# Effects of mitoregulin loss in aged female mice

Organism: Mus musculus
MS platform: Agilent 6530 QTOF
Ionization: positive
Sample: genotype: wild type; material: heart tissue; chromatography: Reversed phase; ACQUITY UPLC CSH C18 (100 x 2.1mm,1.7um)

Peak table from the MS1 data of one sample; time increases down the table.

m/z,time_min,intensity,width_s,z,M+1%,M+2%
895.690,8.43,2.4e3,6,1,71,30
716.589,8.43,1.9e3,8,-,-,-
1633.183,8.44,3.0e3,4,1,65,38
1587.142,8.44,1.8e3,10,-,-,-
1654.160,8.44,1.6e3,5,1,93,-
842.631,8.45,2.9e3,6,-,-,-
724.526,8.45,2.8e3,9,1,51,-
884.615,8.46,1.6e4,6,1,57,20
804.616,8.46,6.7e3,5,1,56,-
876.594,8.46,3.5e3,7,1,67,-
900.588,8.46,2.2e3,7,1,53,50
888.648,8.47,1.5e4,7,1,60,20
815.622,8.47,3.5e3,7,-,-,-
1590.173,8.47,3.2e3,5,1,92,66
1546.124,8.47,3.1e3,4,1,105,69
1586.151,8.47,1.9e3,4,-,-,-
1569.134,8.47,1.6e3,4,-,-,-
689.512,8.49,3.9e3,8,1,56,-
1614.174,8.49,2.7e3,5,1,85,88
732.578,8.49,2.5e3,18,1,51,-
1613.170,8.49,1.6e3,5,-,-,-
1504.112,8.50,2.6e3,6,1,88,61
684.556,8.51,2.7e4,6,1,50,15
1007.641,8.51,7.0e3,7,1,71,56
738.578,8.51,3.1e3,6,1,48,-
1530.135,8.51,2.9e3,6,1,107,-
1533.177,8.51,2.8e3,5,-,-,-
1553.177,8.51,2.5e3,4,1,95,79
1575.172,8.51,1.9e3,4,-,-,-
1448.135,8.51,1.8e3,5,1,95,56
783.596,8.52,1.6e4,9,-,-,-
1537.191,8.52,5.1e3,6,1,93,58
1511.182,8.52,5.0e3,6,1,102,52
1556.163,8.52,3.0e3,5,1,80,81
1557.155,8.52,2.7e3,5,1,91,-
1535.174,8.52,2.6e3,4,1,90,-
1598.229,8.52,2.6e3,5,-,-,-
1518.259,8.53,3.9e3,5,1,109,61
1514.156,8.53,3.8e3,6,1,71,-
879.677,8.53,1.7e3,4,-,-,-
1521.231,8.55,7.2e3,6,1,94,50
746.453,8.55,6.4e3,8,1,68,-
1540.180,8.55,4.8e3,9,1,101,65
303.180,8.55,4.1e3,7,-,-,-
427.253,8.55,2.9e3,8,-,-,-
1562.177,8.55,2.6e3,10,1,102,83
783.106,8.55,2.1e3,6,1,56,-
751.408,8.56,1.0e4,7,1,71,40
1524.199,8.56,5.5e3,6,1,84,49
767.380,8.56,3.5e3,7,1,59,47
569.334,8.56,3.2e3,7,1,53,26
914.660,8.57,1.9e3,5,1,63,-
704.560,8.58,4.1e3,14,-,-,-
1566.184,8.58,3.6e3,11,1,93,-
796.111,8.58,3.1e3,6,1,47,98
1561.211,8.58,2.2e3,6,-,-,-
1547.239,8.59,8.0e3,7,1,96,58
1570.215,8.59,3.6e3,9,1,70,-
787.102,8.59,2.6e3,4,-,-,-
691.490,8.59,1.6e3,6,-,-,-
850.632,8.60,2.5e4,8,1,52,19
1550.212,8.60,1.5e4,7,1,90,48
1572.197,8.60,4.4e3,7,-,-,-
1191.406,8.60,2.2e3,6,2,120,-
1189.903,8.60,1.8e3,6,2,120,-
829.578,8.60,1.6e3,5,-,-,-
1189.915,8.62,1.6e3,6,2,135,-
875.717,8.63,3.7e3,10,-,-,-
890.733,8.63,2.6e3,8,-,-,-
1196.913,8.63,1.9e3,9,1,63,-
1598.206,8.64,1.2e4,8,1,129,-
371.282,8.64,9.4e3,5,2,52,-
372.283,8.64,5.0e3,6,2,37,-
1622.221,8.64,3.6e3,9,1,79,68
1193.412,8.64,3.4e3,7,2,123,-
1568.187,8.64,3.1e3,12,1,123,-
801.108,8.64,2.9e3,9,-,-,-
1621.234,8.64,2.1e3,9,-,-,-
803.119,8.64,2.0e3,10,-,-,-
798.110,8.64,2.0e3,7,-,-,-
1202.913,8.64,1.9e3,9,1,109,-
822.123,8.64,1.7e3,12,1,79,-
1593.201,8.64,1.6e3,13,1,128,-
792.605,8.65,2.1e4,8,-,-,-
833.647,8.65,1.4e4,13,-,-,-
799.614,8.65,1.2e4,9,2,82,-
1573.249,8.65,9.4e3,5,1,91,51
755.577,8.65,9.3e3,6,1,31,-
1516.165,8.65,5.2e3,6,1,95,51
735.591,8.65,3.8e3,9,-,-,-
1595.217,8.65,3.4e3,6,1,104,84
1582.203,8.65,3.1e3,11,1,83,-
916.472,8.65,3.0e3,16,1,80,-
1013.712,8.65,2.7e3,6,1,69,34
826.586,8.66,1.4e4,13,1,50,-
889.733,8.66,4.6e3,9,-,-,-
858.097,8.66,2.6e3,6,1,62,-
572.403,8.66,2.3e3,6,3,95,-
684.203,8.66,2.3e3,6,1,68,60
1538.150,8.66,2.2e3,7,1,101,-
1584.199,8.68,3.9e3,8,1,98,72
809.117,8.68,2.9e3,11,1,56,-
1203.423,8.68,2.5e3,7,2,80,-
986.545,8.68,2.0e3,21,1,80,53
908.579,8.68,1.6e3,16,1,74,-
798.609,8.69,9.2e3,4,-,-,-
811.103,8.69,8.3e3,7,-,-,-
673.492,8.69,4.4e3,16,2,83,-
1606.195,8.69,2.2e3,9,1,92,-
820.589,8.70,2.4e4,6,1,51,-
634.541,8.70,9.6e3,6,1,47,13
878.587,8.71,6.9e3,14,1,55,22
818.584,8.71,6.3e3,4,1,50,-
770.575,8.71,4.4e3,8,1,43,-
584.524,8.71,1.6e3,8,-,-,-
864.647,8.72,2.6e4,8,1,54,-
828.567,8.72,4.3e3,25,1,48,-
842.577,8.72,2.7e3,5,1,55,-
868.565,8.72,2.4e3,13,-,-,-
242.284,8.72,2.4e3,54,-,-,-
895.576,8.73,4.5e3,11,1,53,22
639.496,8.73,3.1e3,6,1,41,-
886.628,8.73,2.6e3,8,1,65,-
753.575,8.73,2.5e3,14,-,-,-
824.113,8.73,2.3e3,8,1,40,23
960.495,8.75,3.0e3,10,1,54,-
1453.118,8.75,2.7e3,6,1,94,43
813.116,8.75,1.6e3,3,-,-,-
852.599,8.76,3.7e3,6,1,51,-
660.557,8.77,1.8e4,7,1,42,12
904.602,8.77,2.5e3,10,1,75,-
921.591,8.77,1.7e3,10,1,58,-
665.511,8.78,1.3e4,7,1,46,12
730.575,8.78,1.1e4,7,1,49,-
1376.139,8.78,2.4e3,6,1,87,43
720.558,8.79,9.3e3,6,1,46,13
685.436,8.79,4.2e3,23,-,-,-
890.666,8.79,1.9e3,7,1,69,-
801.585,8.79,1.9e3,5,-,-,-
854.663,8.81,4.8e3,15,1,57,-
857.588,8.81,3.3e3,29,-,-,-
1231.049,8.81,2.9e3,5,1,96,46
686.573,8.82,8.7e3,7,1,47,17
653.656,8.82,8.6e3,6,1,48,15
224.128,8.82,7.7e3,200,-,-,-
548.540,8.82,6.2e3,6,1,40,17
667.671,8.82,5.4e3,6,1,48,14
1154.074,8.82,5.0e3,4,1,86,39
604.508,8.82,3.9e3,6,1,44,18
1257.069,8.82,2.2e3,4,1,85,52
691.529,8.83,1.0e4,7,1,43,-
692.531,8.83,4.4e3,6,-,-,-
707.503,8.83,4.0e3,7,-,-,-
776.600,8.83,3.9e3,6,-,-,-
708.509,8.83,3.6e3,9,-,-,-
800.584,8.83,2.7e3,3,-,-,-
572.558,8.83,1.6e3,6,1,46,-
808.591,8.84,9.2e3,12,1,47,-
872.646,8.84,3.0e3,7,1,60,-
868.613,8.84,1.9e3,8,1,62,-
639.638,8.84,1.6e3,6,1,50,-
538.523,8.84,1.6e3,8,1,40,-
840.645,8.85,1.5e4,16,1,55,-
761.644,8.85,1.1e4,9,-,-,-
1181.038,8.85,8.9e3,4,1,75,30
846.636,8.85,8.0e3,9,1,60,-
756.627,8.85,3.3e3,6,1,60,-
783.606,8.86,3.5e3,5,-,-,-
631.471,8.88,1.9e4,5,1,36,16
222.112,8.88,3.7e3,126,-,-,-
768.557,8.89,8.2e3,9,1,49,-
1210.011,8.89,2.9e3,3,-,-,-
717.563,8.90,9.3e3,7,-,-,-
818.620,8.90,2.7e3,21,-,-,-
712.607,8.90,2.7e3,8,1,51,29
432.248,8.90,1.7e3,28,1,35,-
1207.067,8.91,6.6e3,6,-,-,-
877.655,8.92,2.3e3,11,-,-,-
804.613,8.92,2.0e3,4,-,-,-
614.549,8.95,2.6e4,7,-,-,-
679.671,8.95,8.8e3,6,1,52,-
786.610,8.95,7.7e3,14,-,-,-
574.555,8.95,5.7e3,6,1,40,-
693.686,8.95,5.3e3,6,1,55,17
630.524,8.95,3.4e3,8,-,-,-
853.664,8.95,3.4e3,5,-,-,-
783.585,8.95,2.9e3,17,-,-,-
1206.105,8.95,2.7e3,6,-,-,-
358.367,8.95,2.1e3,103,-,-,-
619.541,8.95,1.8e3,6,-,-,-
1233.070,8.96,1.6e4,6,1,101,49
512.872,8.96,1.6e4,6,2,65,-
1024.733,8.96,1.5e4,6,1,64,56
813.676,8.96,6.5e3,6,-,-,-
779.622,8.96,4.6e3,14,-,-,-
664.586,8.96,3.9e3,6,-,-,-
706.636,8.96,3.0e3,6,1,44,18
1260.032,8.97,1.4e4,6,1,89,37
831.693,8.97,1.3e4,7,1,53,-
828.644,8.97,5.0e3,5,-,-,-
1414.155,8.97,3.1e3,6,1,90,45
666.794,8.97,2.1e3,6,3,116,-
848.652,8.98,2.4e4,9,1,54,22
874.668,8.98,1.9e4,7,1,55,-
776.627,8.98,1.1e4,9,-,-,-
805.672,8.98,4.4e3,5,-,-,-
794.593,8.98,3.3e3,10,-,-,-
896.647,8.98,3.2e3,8,1,63,-
829.636,8.98,3.1e3,6,-,-,-
798.619,8.98,2.9e3,14,-,-,-
898.713,8.98,2.0e3,6,1,61,-
833.614,9.00,5.9e3,11,-,-,-
777.620,9.00,4.9e3,9,-,-,-
870.635,9.00,4.0e3,9,1,58,34
830.624,9.00,3.0e3,4,-,-,-
240.152,9.00,2.0e3,49,-,-,-
338.341,9.00,1.6e3,126,-,-,-
665.513,9.02,4.7e3,4,-,-,-
815.082,9.02,2.7e3,7,1,55,-
794.609,9.04,3.5e3,11,-,-,-
239.222,9.04,2.0e3,18,-,-,-
543.723,9.04,1.6e3,8,3,91,-
502.320,9.05,1.6e3,35,-,-,-
772.616,9.07,1.1e4,8,-,-,-
824.629,9.07,7.4e3,7,-,-,-
826.576,9.10,2.3e4,6,1,52,26
807.583,9.10,1.2e4,40,-,-,-
830.606,9.10,9.6e3,7,1,55,54
891.691,9.10,2.6e3,7,1,72,-
905.709,9.10,2.5e3,6,1,67,-
780.593,9.11,1.9e4,6,1,52,-
821.651,9.11,1.7e4,6,1,67,23
605.585,9.11,1.5e4,6,1,41,10
770.604,9.11,8.4e3,7,1,51,-
761.597,9.11,3.1e3,10,-,-,-
604.541,9.11,2.1e3,4,-,-,-
1608.171,9.11,1.6e3,5,1,97,60
610.542,9.13,2.2e4,7,1,40,11
638.657,9.13,1.1e4,6,1,46,13
610.617,9.13,1.1e4,6,1,43,12
626.515,9.13,8.0e3,7,1,43,19
866.663,9.13,6.1e3,8,1,61,22
591.397,9.13,5.7e3,6,1,38,11
1152.109,9.13,5.4e3,6,1,79,39
1198.091,9.13,4.1e3,6,1,76,29
1130.127,9.13,3.5e3,4,1,78,34
590.551,9.13,3.2e3,6,1,46,-
1175.098,9.13,3.0e3,6,1,81,33
680.696,9.13,2.0e3,6,-,-,-
664.671,9.14,4.6e3,6,1,42,-
624.636,9.14,2.1e3,9,1,44,-
673.498,9.14,1.9e3,6,-,-,-
609.601,9.14,1.6e3,4,-,-,-
603.523,9.15,5.0e3,8,-,-,-
648.556,9.15,1.6e3,5,-,-,-
679.432,9.16,1.2e4,6,-,-,-
662.573,9.16,5.1e3,8,1,51,21
667.529,9.17,9.1e3,6,1,47,17
683.502,9.17,4.1e3,7,1,53,-
717.391,9.18,1.8e3,5,1,49,-
644.562,9.20,1.9e3,8,-,-,-
649.518,9.21,3.3e3,6,1,53,15
665.486,9.21,1.9e3,11,-,-,-
187.060,9.22,1.7e3,36,-,-,-
413.267,9.22,1.6e3,13,-,-,-
654.462,9.23,9.4e3,6,2,87,-
217.104,9.23,3.9e3,36,-,-,-
1307.907,9.23,2.9e3,6,1,73,62
436.643,9.23,2.1e3,6,3,70,-
261.131,9.24,4.4e3,12,-,-,-
718.606,9.24,4.0e3,13,1,45,-
225.209,9.24,3.9e3,11,-,-,-
824.651,9.26,1.3e4,11,-,-,-
704.560,9.26,3.3e3,8,1,45,-
783.598,9.26,3.0e3,5,-,-,-
876.677,9.26,1.8e3,14,1,69,-
113.107,9.26,1.8e3,100,-,-,-
227.205,9.26,1.7e3,11,-,-,-
602.549,9.27,8.1e3,6,1,43,-
850.665,9.27,7.6e3,12,-,-,-
317.145,9.27,5.8e3,9,1,14,-
580.566,9.27,4.3e3,6,1,47,16
303.129,9.27,3.7e3,9,-,-,-
124.087,9.27,1.8e3,124,-,-,-
331.161,9.28,4.1e3,10,-,-,-
239.223,9.28,3.1e3,10,1,17,-
211.193,9.28,2.2e3,11,-,-,-
634.575,9.29,2.7e3,6,1,49,-
612.593,9.29,1.6e3,5,1,40,-
707.501,9.30,2.5e4,4,1,50,20
591.396,9.30,8.7e3,6,1,47,11
714.598,9.30,2.3e3,5,-,-,-
744.620,9.31,2.4e3,12,1,55,-
770.633,9.31,1.9e3,7,1,47,-
916.677,9.33,6.4e3,9,1,59,26
912.640,9.33,1.9e3,4,-,-,-
985.558,9.33,1.7e3,5,1,65,-
890.662,9.34,9.2e3,8,1,59,25
730.574,9.34,9.1e3,8,1,58,-
1504.199,9.34,4.3e3,4,1,96,55
783.585,9.34,2.5e3,9,-,-,-
920.642,9.34,2.3e3,14,1,54,-
851.645,9.35,1.2e4,8,1,51,21
903.653,9.35,5.1e3,11,1,62,27
1478.183,9.35,2.7e3,5,1,79,60
780.591,9.36,2.5e4,6,1,50,-
803.629,9.36,2.2e3,4,-,-,-
830.582,9.36,2.1e3,17,-,-,-
848.645,9.36,2.0e3,12,-,-,-
821.672,9.36,1.6e3,9,-,-,-
828.178,9.36,1.6e3,7,-,-,-
820.689,9.37,4.5e3,9,-,-,-
1626.342,9.39,4.9e3,6,1,99,54
606.582,9.39,4.5e3,6,1,43,-
1648.329,9.39,2.9e3,6,1,112,65
1228.994,9.39,2.8e3,6,2,153,-
1593.262,9.39,1.7e3,6,1,113,78
826.654,9.40,1.2e4,10,1,57,-
1600.340,9.40,1.1e4,6,1,110,58
822.655,9.40,8.5e3,11,2,84,-
1622.320,9.40,6.8e3,6,1,102,64
1215.989,9.40,3.5e3,6,2,159,-
761.590,9.40,2.6e3,26,-,-,-
819.685,9.41,8.9e3,11,-,-,-
1574.327,9.41,7.5e3,5,1,104,52
1596.306,9.41,5.1e3,6,1,112,63
1603.328,9.41,3.9e3,6,1,73,44
475.414,9.41,2.1e3,6,1,38,-
531.480,9.41,2.1e3,6,-,-,-
1202.980,9.41,2.1e3,5,2,155,-
825.631,9.42,1.3e4,9,-,-,-
793.670,9.42,8.6e3,9,1,55,-
811.149,9.42,2.2e3,6,-,-,-
907.626,9.43,2.2e3,11,1,44,-
802.164,9.43,2.1e3,8,-,-,-
895.631,9.43,1.6e3,13,1,68,69
812.628,9.45,8.4e3,10,-,-,-
877.640,9.45,6.4e3,11,1,59,25
732.591,9.45,4.1e3,8,1,50,-
758.222,9.46,3.3e3,6,1,64,56
861.662,9.46,2.0e3,11,1,73,-
838.633,9.47,1.4e4,7,1,53,19
842.663,9.47,8.3e3,11,1,62,27
1076.672,9.47,3.0e3,6,1,76,32
894.631,9.47,2.6e3,12,-,-,-
1378.154,9.47,2.5e3,5,1,80,-
854.616,9.47,2.2e3,6,-,-,-
959.552,9.48,1.9e3,11,1,65,-
1147.747,9.48,1.7e3,6,-,-,-
856.591,9.49,4.1e3,11,1,48,25
796.049,9.49,3.4e3,8,2,123,-
1404.168,9.49,2.1e3,4,1,89,47
864.643,9.49,2.1e3,6,-,-,-
531.036,9.49,1.7e3,6,3,99,-
591.496,9.50,7.8e3,5,1,41,-
586.540,9.50,3.9e3,6,1,46,-
783.599,9.50,3.7e3,6,1,57,-
607.470,9.50,2.6e3,4,1,42,-
1160.000,9.50,1.7e3,4,-,-,-
756.590,9.52,6.1e3,8,1,58,-
1186.015,9.52,4.0e3,4,1,92,41
508.509,9.52,3.3e3,6,1,40,-
1147.620,9.52,2.6e3,6,-,-,-
778.578,9.52,2.0e3,12,-,-,-
1148.607,9.52,1.9e3,5,1,72,-
828.647,9.52,1.9e3,6,-,-,-
1226.737,9.53,1.3e4,7,1,105,66
633.485,9.53,9.3e3,7,1,46,17
415.212,9.53,4.1e3,9,-,-,-
1198.706,9.53,3.6e3,6,1,86,55
892.677,9.53,3.4e3,9,1,66,-
1212.031,9.54,7.5e3,6,1,90,45
762.617,9.54,2.2e3,5,1,48,-
848.627,9.54,1.7e3,7,-,-,-
1262.047,9.56,1.1e4,6,1,86,-
866.661,9.56,3.1e3,8,1,67,-
682.638,9.58,2.2e3,6,-,-,-
735.534,9.58,1.6e3,4,-,-,-
385.298,9.59,1.0e4,6,2,53,-
1312.064,9.59,9.3e3,6,1,97,43
690.602,9.59,7.9e3,6,1,47,-
732.647,9.59,5.5e3,5,1,56,-
386.298,9.59,5.0e3,6,2,38,-
744.648,9.59,4.1e3,6,1,52,-
746.660,9.59,2.8e3,4,1,43,-
330.336,9.59,2.2e3,58,-,-,-
773.603,9.59,1.9e3,5,-,-,-
651.552,9.59,1.9e3,6,1,58,-
688.589,9.60,1.1e4,6,1,54,-
693.546,9.61,1.1e4,7,1,47,14
709.519,9.61,3.1e3,9,1,51,42
1288.064,9.62,6.9e3,5,1,88,44
1239.051,9.62,3.4e3,4,1,46,-
758.600,9.65,3.8e3,6,-,-,-
748.590,9.65,2.8e3,6,1,55,-
240.153,9.65,1.8e3,42,-,-,-
1264.063,9.66,7.4e3,10,1,82,38
868.678,9.66,3.6e3,9,1,55,26
708.651,9.66,2.4e3,6,1,46,-
719.576,9.66,2.1e3,5,-,-,-
